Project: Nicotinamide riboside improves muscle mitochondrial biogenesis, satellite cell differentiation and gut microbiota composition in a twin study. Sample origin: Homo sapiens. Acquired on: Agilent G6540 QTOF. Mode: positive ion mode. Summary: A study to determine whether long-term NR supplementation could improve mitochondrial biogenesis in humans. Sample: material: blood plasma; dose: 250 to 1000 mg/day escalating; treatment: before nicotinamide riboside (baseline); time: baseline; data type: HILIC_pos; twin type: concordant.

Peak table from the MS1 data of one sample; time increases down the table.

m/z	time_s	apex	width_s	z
142.095	98	5.5e2	5	-
343.993	98	5.2e2	2	-
280.238	98	4.7e2	6	-
155.117	98	4.3e2	12	-
146.116	98	4.0e2	4	-
435.176	98	3.8e2	5	-
112.050	98	2.4e3	4	-
480.313	98	1.5e3	4	1
678.326	98	1.4e3	4	1
279.132	98	1.2e3	4	-
540.367	98	1.1e3	6	-
585.227	98	6.5e2	7	-
111.056	98	4.6e2	9	-
272.232	98	4.0e2	6	-
319.285	98	3.9e2	3	-
551.240	99	1.4e3	3	1
454.328	99	9.6e2	4	-
704.573	99	4.3e2	5	-
162.127	99	5.9e2	32	-
229.198	99	5.4e2	13	-
59.072	99	4.3e2	4	-
672.525	100	5.2e2	19	-
466.329	101	2.5e3	4	1
299.142	101	9.4e2	9	-
391.284	101	6.6e2	10	-
145.076	101	4.3e2	10	-
565.567	101	9.8e2	2	-
378.325	101	7.1e2	31	-
257.224	101	5.8e2	10	-
496.421	102	2.0e3	98	-
301.120	102	7.8e2	8	-
193.142	102	6.0e2	38	-
365.342	102	5.4e2	8	-
777.698	102	5.2e2	4	-
136.050	103	4.8e2	15	-
316.250	103	3.8e2	5	-
144.102	103	3.8e2	2	-
464.315	103	1.6e3	5	-
337.143	103	9.0e2	15	-
114.090	103	8.1e2	11	-
267.133	103	7.2e2	4	-
358.092	103	6.8e2	35	-
130.097	103	6.3e2	5	-
364.141	104	5.6e2	7	-
173.082	104	5.5e2	3	-
486.297	104	5.4e2	3	-
290.284	104	5.0e2	7	-
294.206	104	4.6e2	4	-
454.377	104	4.2e2	18	-
548.276	104	1.8e3	4	1
243.184	104	1.1e3	4	-
440.277	104	7.7e2	4	-
154.072	104	7.3e2	5	-
351.332	104	5.3e2	7	-
132.066	104	5.1e2	4	-
346.225	104	5.0e2	4	-
515.410	104	5.0e2	10	-
564.248	104	4.4e2	3	-
428.337	105	1.0e3	13	-
312.158	105	8.5e2	15	-
171.150	105	6.6e2	4	-
783.578	105	5.9e2	9	-
364.308	105	4.5e2	4	-
452.315	105	4.2e2	5	-
538.354	105	4.0e2	12	-
707.496	105	3.9e2	6	-
524.275	106	1.1e3	5	1
534.314	106	6.7e2	6	-
333.300	106	6.2e2	17	-
110.060	106	5.0e2	12	-
484.409	106	4.3e2	7	-
226.179	106	7.1e2	14	-
541.450	106	7.1e2	16	-
279.165	106	5.1e2	4	-
195.186	106	4.4e2	10	-
221.092	106	4.0e2	2	-
251.181	106	3.9e2	4	-
157.171	106	3.8e2	6	-
513.339	107	1.7e3	5	-
504.309	107	1.2e3	5	1
155.119	107	5.4e2	8	-
242.224	107	5.2e2	8	-
170.128	107	4.4e2	14	-
140.124	107	4.2e2	4	-
363.309	107	7.8e2	5	-
562.347	107	6.8e2	4	-
174.126	107	4.0e2	12	-
213.139	107	3.8e2	3	-
129.102	108	1.7e3	4	-
307.129	108	6.3e2	15	-
460.278	108	5.8e2	5	1
150.129	108	3.9e2	4	-
339.345	109	1.7e3	54	-
302.196	109	1.5e3	4	-
266.113	109	1.5e3	4	-
264.125	109	9.9e2	4	-
538.538	109	6.7e2	9	-
628.500	109	6.4e2	25	-
347.316	109	5.1e2	32	-
522.260	109	4.9e2	7	-
